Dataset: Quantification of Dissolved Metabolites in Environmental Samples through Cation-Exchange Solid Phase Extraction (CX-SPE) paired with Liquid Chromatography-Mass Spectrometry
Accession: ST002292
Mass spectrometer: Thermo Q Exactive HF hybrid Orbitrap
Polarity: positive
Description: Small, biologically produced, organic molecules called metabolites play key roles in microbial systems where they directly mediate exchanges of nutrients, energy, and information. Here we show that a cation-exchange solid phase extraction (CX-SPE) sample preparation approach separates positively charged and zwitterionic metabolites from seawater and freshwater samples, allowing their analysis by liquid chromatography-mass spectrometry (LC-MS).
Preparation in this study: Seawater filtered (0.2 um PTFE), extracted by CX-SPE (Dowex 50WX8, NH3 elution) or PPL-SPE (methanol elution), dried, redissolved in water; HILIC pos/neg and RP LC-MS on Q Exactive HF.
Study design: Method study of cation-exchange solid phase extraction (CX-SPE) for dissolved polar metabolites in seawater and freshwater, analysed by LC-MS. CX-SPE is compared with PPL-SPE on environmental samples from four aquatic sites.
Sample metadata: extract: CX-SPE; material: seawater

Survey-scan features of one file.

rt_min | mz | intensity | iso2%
5.24 | 391.190 | 2.1e4 | -
5.24 | 94.053 | 1.9e4 | -
5.24 | 416.215 | 1.9e4 | -
5.24 | 115.051 | 1.8e4 | -
5.24 | 152.118 | 1.7e4 | -
5.24 | 141.102 | 1.6e4 | -
5.24 | 217.089 | 1.5e4 | -
5.25 | 261.121 | 1.7e4 | -
5.25 | 277.155 | 1.4e4 | -
5.29 | 410.184 | 2.3e4 | -
5.29 | 100.087 | 2.1e4 | -
5.29 | 225.123 | 1.6e4 | -
5.29 | 251.223 | 1.5e4 | -
5.30 | 167.082 | 1.9e4 | -
5.30 | 172.097 | 1.9e4 | -
5.32 | 211.293 | 2.2e4 | -
5.32 | 344.228 | 1.8e4 | -
5.32 | 161.096 | 1.7e4 | -
5.32 | 204.125 | 1.5e4 | -
5.33 | 210.185 | 1.8e4 | -
5.33 | 354.337 | 1.7e4 | -
5.35 | 154.086 | 2.2e4 | -
5.36 | 381.110 | 1.8e4 | -
5.36 | 185.129 | 1.6e4 | -
5.38 | 308.197 | 1.8e4 | -
5.38 | 657.255 | 1.8e4 | -
5.38 | 258.243 | 1.8e4 | -
5.38 | 208.097 | 1.7e4 | -
5.38 | 371.327 | 1.7e4 | -
5.40 | 187.119 | 2.3e4 | -
5.40 | 493.327 | 2.2e4 | -
5.40 | 663.454 | 2.2e4 | -
5.40 | 388.197 | 1.6e4 | -
5.40 | 156.081 | 1.6e4 | -
5.40 | 250.941 | 1.6e4 | -
5.41 | 370.234 | 2.0e4 | -
5.41 | 188.128 | 1.7e4 | -
5.43 | 126.078 | 3.3e4 | -
5.43 | 140.107 | 1.6e4 | -
5.44 | 242.285 | 1.7e4 | -
5.46 | 82.053 | 1.8e4 | -
5.46 | 212.164 | 1.7e4 | -
5.47 | 141.066 | 5.0e4 | -
5.47 | 366.211 | 2.8e4 | -
5.47 | 78.956 | 2.3e4 | -
5.47 | 251.985 | 1.8e4 | -
5.47 | 164.107 | 1.8e4 | -
5.47 | 335.159 | 1.6e4 | -
5.47 | 167.154 | 1.6e4 | -
5.49 | 268.155 | 2.6e4 | -
5.49 | 434.039 | 1.9e4 | -
5.49 | 198.112 | 1.7e4 | -
5.49 | 352.047 | 1.7e4 | -
5.49 | 233.915 | 1.7e4 | -
5.49 | 283.166 | 1.7e4 | -
5.49 | 154.123 | 1.5e4 | -
5.51 | 240.142 | 2.3e4 | -
5.51 | 717.127 | 1.8e4 | -
5.51 | 579.688 | 1.6e4 | -
5.52 | 245.113 | 1.4e4 | -
5.54 | 100.040 | 2.0e4 | -
5.54 | 422.203 | 1.9e4 | -
5.54 | 204.124 | 1.5e4 | -
5.55 | 163.087 | 1.7e4 | -
5.57 | 111.081 | 1.8e4 | -
5.57 | 127.062 | 1.8e4 | -
5.57 | 251.223 | 1.5e4 | -
5.58 | 164.118 | 1.9e4 | -
5.58 | 225.123 | 1.6e4 | -
5.58 | 261.160 | 1.5e4 | -
5.60 | 112.062 | 5.2e4 | -
5.60 | 170.129 | 2.1e4 | -
5.60 | 88.022 | 2.0e4 | -
5.60 | 304.176 | 1.9e4 | -
5.60 | 134.097 | 1.8e4 | -
5.60 | 289.176 | 1.7e4 | -
5.62 | 331.202 | 3.8e4 | -
5.62 | 117.103 | 2.3e4 | -
5.62 | 95.050 | 2.1e4 | -
5.62 | 170.027 | 1.9e4 | -
5.62 | 82.066 | 1.8e4 | -
5.62 | 368.601 | 1.7e4 | -
5.62 | 185.129 | 1.7e4 | -
5.63 | 406.204 | 2.6e4 | -
5.63 | 226.211 | 1.8e4 | -
5.65 | 445.383 | 5.1e4 | -
5.65 | 132.056 | 2.1e4 | -
5.65 | 245.096 | 2.1e4 | -
5.65 | 294.134 | 1.9e4 | -
5.65 | 182.118 | 1.9e4 | -
5.65 | 105.034 | 1.8e4 | -
5.65 | 220.170 | 1.6e4 | -
5.65 | 255.207 | 1.6e4 | -
5.66 | 120.056 | 2.5e4 | -
5.66 | 340.123 | 2.5e4 | -
5.66 | 439.211 | 1.9e4 | -
5.66 | 167.082 | 1.8e4 | -
5.66 | 170.097 | 1.8e4 | -
5.68 | 442.275 | 4.7e4 | -
5.68 | 464.993 | 2.5e4 | -
5.68 | 163.087 | 1.6e4 | -
5.69 | 207.124 | 2.5e4 | -
5.69 | 180.113 | 1.9e4 | -
5.69 | 252.138 | 1.8e4 | -
5.72 | 313.996 | 5.3e4 | -
5.72 | 158.118 | 2.7e4 | -
5.72 | 211.108 | 2.5e4 | -
5.72 | 540.535 | 2.3e4 | -
5.72 | 114.055 | 2.3e4 | -
5.72 | 224.092 | 2.3e4 | -
5.72 | 383.134 | 2.2e4 | -
5.72 | 550.709 | 2.2e4 | -
5.72 | 358.234 | 1.8e4 | -
5.72 | 140.071 | 1.7e4 | -
5.72 | 181.109 | 1.6e4 | -
5.74 | 136.022 | 6.5e4 | -
5.74 | 226.054 | 3.1e4 | -
5.74 | 100.087 | 2.2e4 | -
5.74 | 101.108 | 2.0e4 | -
5.74 | 149.060 | 2.0e4 | -
5.74 | 410.375 | 2.0e4 | -
5.74 | 388.254 | 1.7e4 | -
5.76 | 151.033 | 2.1e4 | -
5.76 | 108.056 | 2.0e4 | -
5.77 | 226.122 | 3.0e4 | -
5.77 | 371.229 | 2.5e4 | -
5.77 | 261.160 | 2.2e4 | -
5.77 | 140.107 | 2.0e4 | -
5.77 | 493.327 | 1.8e4 | -
5.79 | 132.066 | 4.5e4 | -
5.79 | 227.244 | 2.8e4 | -
5.79 | 695.145 | 2.5e4 | -
5.79 | 158.097 | 2.3e4 | -
5.79 | 136.051 | 2.1e4 | -
5.79 | 165.139 | 1.9e4 | -
5.79 | 198.112 | 1.8e4 | -
5.79 | 308.197 | 1.6e4 | -
5.80 | 139.988 | 3.2e4 | -
5.80 | 352.047 | 3.1e4 | -
5.80 | 198.149 | 2.8e4 | -
5.80 | 145.097 | 2.3e4 | -
5.80 | 188.128 | 2.3e4 | -
5.80 | 344.228 | 2.0e4 | -
5.80 | 288.144 | 1.8e4 | -
5.80 | 304.176 | 1.5e4 | -
5.82 | 298.176 | 3.0e4 | -
5.82 | 506.040 | 2.7e4 | -
5.82 | 135.044 | 2.1e4 | -
5.82 | 370.234 | 1.7e4 | -
5.83 | 97.065 | 3.0e4 | -
5.83 | 126.078 | 3.0e4 | -
5.83 | 680.481 | 2.8e4 | -
5.83 | 140.959 | 2.5e4 | -
5.83 | 136.076 | 2.4e4 | -
5.83 | 315.158 | 2.0e4 | -
5.85 | 141.511 | 3.5e4 | -
5.85 | 212.901 | 2.7e4 | -
5.85 | 91.042 | 2.7e4 | -
5.85 | 146.118 | 2.6e4 | -
5.85 | 121.029 | 2.5e4 | -
5.85 | 416.215 | 2.5e4 | -
5.85 | 245.079 | 2.3e4 | -
5.85 | 164.119 | 2.3e4 | -
5.85 | 392.192 | 2.1e4 | -
5.85 | 164.107 | 1.9e4 | -
5.85 | 717.128 | 1.7e4 | -
5.85 | 401.208 | 1.5e4 | -
5.86 | 680.995 | 2.6e4 | -
5.86 | 161.096 | 2.3e4 | -
5.86 | 345.181 | 2.2e4 | -
5.86 | 240.142 | 2.2e4 | -
5.86 | 246.134 | 1.9e4 | -
5.86 | 164.062 | 1.9e4 | -
5.88 | 167.082 | 2.2e4 | -
5.88 | 169.097 | 2.1e4 | -
5.88 | 436.343 | 1.9e4 | -
5.88 | 371.327 | 1.9e4 | -
5.88 | 524.217 | 1.5e4 | -
5.89 | 302.244 | 5.1e4 | -
5.89 | 100.087 | 1.9e4 | -
5.89 | 243.134 | 1.8e4 | -
5.89 | 182.118 | 1.8e4 | -
5.89 | 316.321 | 1.6e4 | -
5.91 | 126.077 | 3.0e4 | -
5.91 | 154.086 | 2.7e4 | -
5.91 | 113.079 | 1.7e4 | -
5.93 | 107.050 | 3.6e4 | -
5.93 | 196.108 | 3.1e4 | -
5.93 | 226.211 | 2.2e4 | -
5.93 | 406.057 | 1.9e4 | -
5.94 | 299.160 | 2.6e4 | -
5.94 | 410.184 | 2.0e4 | -
5.94 | 107.086 | 2.0e4 | -
5.94 | 245.096 | 2.0e4 | -
5.94 | 170.097 | 1.8e4 | -
5.96 | 123.081 | 3.3e4 | -
5.96 | 144.081 | 3.3e4 | -
5.96 | 403.234 | 3.2e4 | -
5.96 | 211.294 | 2.8e4 | -
5.96 | 388.197 | 2.7e4 | -
5.96 | 194.129 | 2.6e4 | -
5.96 | 151.033 | 2.5e4 | -
5.96 | 663.453 | 2.4e4 | -
5.96 | 148.097 | 1.9e4 | -
5.97 | 119.061 | 6.5e4 | -
5.97 | 223.977 | 5.8e4 | -
5.97 | 144.087 | 4.0e4 | -
5.97 | 227.241 | 3.8e4 | -
5.97 | 79.042 | 3.7e4 | -
5.97 | 406.204 | 3.4e4 | -
5.97 | 98.097 | 3.0e4 | -
5.97 | 452.322 | 2.5e4 | -
5.97 | 540.535 | 2.4e4 | -
5.97 | 339.265 | 2.3e4 | -
5.97 | 86.097 | 2.0e4 | -
5.97 | 114.055 | 1.9e4 | -
5.99 | 286.249 | 4.4e4 | -
5.99 | 297.160 | 3.6e4 | -
5.99 | 695.145 | 1.7e4 | -
6.00 | 312.276 | 4.7e4 | -
6.00 | 140.639 | 3.9e4 | -
6.00 | 722.510 | 3.9e4 | -
6.00 | 257.165 | 3.9e4 | -
6.00 | 141.511 | 3.6e4 | -
6.00 | 358.163 | 3.0e4 | -
6.00 | 261.121 | 2.8e4 | -
6.00 | 411.261 | 2.8e4 | -
6.00 | 294.134 | 2.2e4 | -
6.00 | 180.113 | 2.2e4 | -
6.00 | 251.223 | 2.0e4 | -
6.00 | 268.155 | 1.8e4 | -
6.00 | 240.233 | 1.8e4 | -
6.02 | 144.084 | 9.4e4 | -
6.02 | 290.269 | 7.0e4 | -
6.02 | 474.145 | 4.3e4 | -
6.02 | 313.144 | 3.7e4 | -
6.02 | 484.058 | 3.0e4 | -
6.02 | 113.060 | 2.5e4 | -
6.02 | 145.986 | 2.4e4 | -
6.02 | 82.053 | 2.3e4 | -
6.02 | 143.118 | 2.3e4 | -
6.02 | 179.118 | 2.3e4 | -
6.02 | 141.162 | 2.1e4 | -
6.02 | 288.144 | 1.9e4 | -
6.02 | 108.081 | 1.5e4 | -
6.04 | 353.207 | 4.9e4 | -
6.04 | 445.667 | 3.0e4 | -
6.04 | 220.133 | 2.7e4 | -
6.04 | 82.946 | 2.4e4 | -
6.04 | 178.986 | 2.3e4 | -
6.04 | 251.985 | 2.3e4 | -
6.04 | 204.124 | 2.2e4 | -
6.04 | 176.118 | 2.1e4 | -
6.04 | 536.165 | 1.9e4 | -
6.04 | 230.118 | 1.9e4 | -
6.04 | 113.079 | 1.5e4 | -
6.05 | 119.069 | 6.5e4 | -
6.05 | 401.248 | 5.0e4 | -
6.05 | 96.077 | 3.4e4 | -
6.05 | 371.092 | 3.1e4 | -
6.05 | 512.504 | 2.7e4 | -
6.05 | 164.062 | 2.6e4 | -
6.05 | 258.243 | 2.5e4 | -
6.05 | 152.071 | 2.4e4 | -
6.05 | 209.129 | 2.3e4 | -
6.05 | 128.071 | 2.3e4 | -
6.05 | 280.170 | 1.4e4 | -
6.07 | 163.056 | 7.1e4 | -
6.07 | 257.152 | 6.5e4 | -
6.07 | 201.131 | 4.1e4 | -
6.07 | 182.081 | 3.5e4 | -
6.07 | 550.709 | 3.5e4 | -
6.07 | 352.162 | 2.9e4 | -
6.07 | 430.020 | 2.5e4 | -
6.07 | 217.107 | 1.7e4 | -
6.08 | 372.961 | 3.5e4 | -
6.08 | 505.121 | 3.4e4 | -
6.08 | 366.211 | 2.8e4 | -
6.08 | 579.688 | 2.6e4 | -
6.08 | 439.211 | 2.2e4 | -
6.08 | 135.044 | 2.2e4 | -
6.08 | 202.108 | 2.1e4 | -
6.08 | 152.107 | 2.1e4 | -
6.10 | 65.027 | 5.6e4 | -
6.10 | 177.114 | 2.1e4 | -
6.10 | 428.385 | 1.6e4 | -
6.11 | 157.170 | 4.9e4 | -
6.11 | 141.511 | 3.6e4 | -
6.11 | 78.035 | 3.4e4 | -
6.11 | 91.042 | 3.4e4 | -
6.11 | 399.347 | 3.1e4 | -
6.11 | 194.129 | 2.8e4 | -
6.11 | 335.159 | 2.5e4 | -
6.11 | 314.180 | 2.4e4 | -
6.11 | 99.094 | 2.4e4 | -
6.11 | 256.264 | 2.1e4 | -
6.11 | 524.216 | 2.1e4 | -
6.11 | 155.082 | 2.0e4 | -
6.11 | 141.199 | 1.9e4 | -
6.11 | 167.082 | 1.9e4 | -
6.11 | 289.176 | 1.8e4 | -
6.11 | 138.969 | 1.7e4 | -
6.11 | 156.081 | 1.6e4 | -
6.13 | 399.972 | 2.6e4 | -
6.13 | 324.077 | 2.6e4 | -
6.13 | 149.014 | 2.2e4 | -
6.13 | 432.281 | 2.0e4 | -
6.13 | 277.155 | 1.6e4 | -
6.13 | 61.068 | 1.5e4 | -
6.15 | 126.077 | 3.0e4 | -
6.15 | 504.124 | 2.6e4 | -
6.15 | 144.928 | 2.6e4 | -
6.15 | 412.993 | 2.2e4 | -
6.15 | 225.033 | 2.1e4 | -
6.15 | 218.211 | 2.0e4 | -
6.15 | 149.060 | 1.9e4 | -
6.15 | 304.176 | 1.7e4 | -
6.15 | 291.272 | 1.5e4 | -
6.15 | 217.089 | 1.5e4 | -
6.16 | 251.223 | 2.2e4 | -
6.16 | 150.091 | 2.0e4 | -
6.16 | 209.013 | 2.0e4 | -
6.16 | 161.096 | 2.0e4 | -
6.16 | 244.118 | 1.9e4 | -
6.18 | 79.042 | 3.1e4 | -
6.18 | 370.234 | 2.2e4 | -
6.18 | 416.215 | 1.9e4 | -
6.18 | 422.203 | 1.7e4 | -
6.18 | 127.062 | 1.6e4 | -
6.19 | 105.034 | 2.4e4 | -
6.19 | 319.055 | 2.3e4 | -
6.19 | 216.124 | 2.3e4 | -
6.19 | 127.050 | 1.9e4 | -
6.19 | 234.186 | 1.9e4 | -
6.19 | 251.985 | 1.6e4 | -
6.21 | 180.113 | 1.9e4 | -
6.21 | 551.212 | 1.8e4 | -
6.22 | 242.285 | 2.1e4 | -
6.22 | 110.080 | 1.6e4 | -
6.22 | 105.070 | 1.6e4 | -
6.24 | 137.107 | 2.8e4 | -
6.24 | 172.097 | 1.8e4 | -
6.25 | 550.710 | 3.0e4 | -
6.25 | 240.142 | 2.4e4 | -
6.25 | 152.107 | 1.9e4 | -
6.25 | 401.207 | 1.7e4 | -
6.25 | 180.109 | 1.4e4 | -
6.27 | 198.186 | 2.9e4 | -
6.27 | 680.995 | 2.5e4 | -
6.27 | 222.113 | 2.5e4 | -
6.27 | 208.170 | 2.5e4 | -
6.27 | 540.535 | 2.3e4 | -
6.27 | 190.098 | 2.0e4 | -
6.27 | 288.144 | 1.8e4 | -
6.27 | 344.228 | 1.7e4 | -
6.29 | 114.067 | 5.0e4 | -
6.29 | 369.101 | 1.9e4 | -
6.29 | 165.139 | 1.8e4 | -
6.29 | 302.139 | 1.8e4 | -
6.29 | 352.047 | 1.7e4 | -
6.29 | 182.118 | 1.4e4 | -
6.30 | 503.124 | 8.1e4 | -
6.30 | 95.050 | 1.8e4 | -
6.30 | 164.136 | 1.7e4 | -
6.30 | 388.197 | 1.6e4 | -
6.30 | 193.159 | 1.5e4 | -
6.32 | 115.123 | 2.1e4 | -
6.32 | 663.454 | 1.9e4 | -
6.32 | 132.056 | 1.8e4 | -
6.32 | 216.067 | 1.8e4 | -
6.32 | 182.081 | 1.7e4 | -
6.33 | 434.039 | 1.6e4 | -
6.35 | 340.123 | 3.0e4 | -
6.36 | 256.264 | 2.0e4 | -
6.38 | 394.190 | 4.0e4 | -
6.38 | 461.139 | 3.3e4 | -
6.38 | 261.160 | 2.4e4 | -
6.38 | 120.056 | 2.2e4 | -
6.38 | 227.183 | 2.1e4 | -
6.38 | 136.076 | 2.0e4 | -
6.38 | 368.601 | 1.9e4 | -
6.38 | 211.170 | 1.8e4 | -
6.38 | 421.174 | 1.7e4 | -
6.38 | 224.092 | 1.5e4 | -
6.38 | 144.081 | 1.4e4 | -
6.40 | 134.118 | 2.5e4 | -
6.40 | 148.112 | 2.4e4 | -
6.41 | 126.078 | 3.3e4 | -
6.41 | 331.202 | 2.9e4 | -
6.41 | 114.055 | 2.4e4 | -
6.41 | 504.124 | 2.2e4 | -
6.41 | 158.097 | 2.2e4 | -
6.41 | 227.239 | 1.9e4 | -
6.41 | 190.098 | 1.6e4 | -
6.41 | 111.081 | 1.6e4 | -
6.43 | 212.165 | 1.7e4 | -
6.43 | 154.050 | 1.6e4 | -
6.44 | 181.109 | 1.7e4 | -
6.44 | 89.060 | 1.6e4 | -
6.46 | 380.174 | 7.1e4 | -
